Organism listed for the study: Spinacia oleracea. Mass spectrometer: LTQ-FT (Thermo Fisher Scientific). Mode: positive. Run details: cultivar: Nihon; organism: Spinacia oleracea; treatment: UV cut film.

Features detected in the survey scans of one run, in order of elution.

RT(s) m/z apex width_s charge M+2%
2599 552.851 1.2e4 34 - -
2599 425.271 7.5e3 25 - -
2601 691.069 1.3e4 15 - -
2601 614.285 1.2e4 9 - -
2601 552.859 1.1e4 9 - -
2601 502.600 7.8e3 9 - -
2602 1368.864 7.6e3 81 1 -
2604 812.420 7.4e3 34 - -
2606 614.294 1.6e4 21 - -
2606 552.864 1.1e4 13 - -
2606 394.909 9.9e3 27 - -
2606 425.285 8.7e3 23 - -
2610 789.804 1.2e4 15 - -
2610 394.914 9.7e3 34 - -
2610 921.432 9.5e3 15 - -
2610 425.288 9.1e3 15 - -
2612 236.184 2.2e4 12 - -
2612 691.081 1.7e4 21 - -
2612 1105.710 1.1e4 14 - -
2612 378.030 7.4e3 57 - -
2614 614.311 1.9e4 10 - -
2614 552.880 1.6e4 6 - -
2614 502.619 1.3e4 6 - -
2614 460.734 1.1e4 21 - -
2614 425.294 1.1e4 6 - -
2614 368.589 8.6e3 10 - -
2614 311.995 7.6e3 28 - -
2616 552.869 1.4e4 25 - -
2616 502.610 9.5e3 32 - -
2616 1382.119 9.5e3 23 - -
2616 460.726 9.3e3 30 - -
2618 382.030 8.0e3 68 - -
2624 236.184 2.1e4 36 - -
2624 309.998 1.8e4 30 - -
2624 614.277 1.4e4 14 - -
2624 1382.082 8.7e3 17 - -
2624 921.408 8.5e3 17 - -
2626 697.482 1.5e4 145 - -
2626 789.788 1.1e4 30 - -
2626 541.617 9.5e3 47 - -
